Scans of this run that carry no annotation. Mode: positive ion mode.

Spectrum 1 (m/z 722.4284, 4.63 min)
101.1078 2
102.1280 21
453.1206 4
509.1853 15
565.2446 6
621.3110 66
625.3190 7
625.4163 2
712.4290 2
722.4274 100

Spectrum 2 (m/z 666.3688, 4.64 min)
215.1426 3
223.0518 21
241.0635 3
271.2057 5
279.1144 12
297.1219 3
335.1733 6
397.0591 5
413.3289 2
431.3401 2
453.1195 27
509.1845 74
565.2476 100
621.3057 21
666.3661 54

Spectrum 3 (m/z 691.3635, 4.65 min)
71.0618 17
215.1430 2
223.0497 10
241.0669 2
271.2085 4
279.1141 7
335.1767 5
397.0571 3
413.3266 3
431.3546 2
453.1220 19
509.1821 75
565.2463 100
621.3129 42
666.3642 94
691.3624 31

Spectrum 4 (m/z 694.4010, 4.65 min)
74.0977 20
223.0534 2
271.2101 1
279.1153 2
297.1245 1
335.1799 2
397.0602 2
453.1239 6
509.1873 24
565.2466 39
579.5285 27
621.3081 19
666.3632 37
666.4987 1
691.3616 18
691.4608 1
692.1899 1
692.2629 1
694.3970 100

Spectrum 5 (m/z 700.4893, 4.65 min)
184.0721 4
453.1245 5
509.1888 16
565.2510 21
579.5345 28
621.3154 14
666.3617 21
691.3661 10
694.3995 100
694.5454 5
700.4881 6

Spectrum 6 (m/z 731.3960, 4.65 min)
111.0923 6
184.0724 6
453.1203 3
509.1860 15
565.2546 17
579.5367 28
621.3184 13
666.3693 15
691.3659 9
694.3934 100
694.5302 3
700.3433 4
700.3859 3
700.4614 2
700.4857 2
700.5087 5
700.5743 3
731.3976 5

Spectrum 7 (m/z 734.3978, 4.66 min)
184.0698 7
397.0502 3
453.1129 3
453.1365 2
509.1776 14
509.2119 4
565.2427 20
579.5295 28
621.3116 25
666.3615 20
691.3634 11
691.3934 3
694.3969 100
694.5532 3
700.4313 2
700.4821 6
700.5060 5
700.5560 4
731.3878 9
731.5715 3
734.3947 7

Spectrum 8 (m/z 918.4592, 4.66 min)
184.0721 10
223.9743 4
385.2798 3
503.1822 63
509.1832 8
521.1948 3
565.2405 11
566.2531 4
567.2476 4
579.5314 18
621.3074 42
622.3081 37
623.3180 37
638.3374 5
639.3082 3
639.3335 19
640.3383 22
666.3652 14
671.4977 55
691.3465 3
691.3700 2
694.3961 62
700.3389 3
700.4850 5
731.3967 4
731.4467 3
734.2503 3
734.3901 12
734.4415 2
750.4066 3
750.4309 2
750.5050 46
831.4243 22
856.5123 57
856.6659 3
918.4507 100

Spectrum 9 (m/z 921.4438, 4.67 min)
223.9725 3
301.1418 24
503.1875 63
509.1865 6
521.1983 4
565.2504 7
566.2408 3
567.2464 2
579.5394 9
621.3124 28
622.3115 37
623.3163 41
638.3167 2
638.3447 5
639.3413 17
640.3399 17
640.3698 5
643.2892 100
666.3685 6
671.5057 34
691.3531 4
694.4016 33
694.5318 2
695.4877 2
700.4934 4
733.4579 3
734.2412 3
734.3969 4
750.4136 4
750.5112 22
750.5601 4
831.4304 24
856.5107 31
918.4620 87
921.4484 66

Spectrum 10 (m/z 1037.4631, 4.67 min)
301.1397 21
417.1557 4
503.1844 19
509.1955 3
565.2540 4
579.5285 5
621.3101 23
622.3128 16
623.3162 15
638.3301 2
638.3553 2
639.3463 9
640.3473 8
643.2926 100
666.3661 3
671.5050 17
694.3943 13
750.4926 6
750.5194 3
831.4462 5
834.4456 2
856.5209 10
918.4644 38
921.4476 60
921.5679 3
922.0140 6
1037.4618 7

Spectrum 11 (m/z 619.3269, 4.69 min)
223.0524 29
241.0623 5
279.1136 5
338.3423 3
397.0560 4
397.0743 2
453.1221 23
509.1864 100

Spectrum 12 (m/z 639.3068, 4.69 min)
213.1631 2
215.1427 6
216.1461 5
223.0511 10
224.0544 7
241.0625 3
242.1982 3
243.1744 3
244.1772 3
271.2049 11
272.2083 13
279.1135 13
280.1169 12
297.1240 3
298.1279 2
335.1761 18
336.1799 20
397.0591 5
398.0632 5
433.1536 3
434.1571 4
453.1210 16
454.1249 18
509.1831 36
510.1870 48
565.2463 24
566.2488 68
620.3340 7
621.3105 17
622.3116 100
623.3660 11
623.7525 9
623.7858 2
623.9602 12
624.1323 38
624.3224 7

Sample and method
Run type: pooled QC
Method: QTOF positive mode
Dataset: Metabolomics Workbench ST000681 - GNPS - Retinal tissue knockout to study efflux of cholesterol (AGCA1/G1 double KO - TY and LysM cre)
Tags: Metabolomics Workbench, ST000681, MS analysis
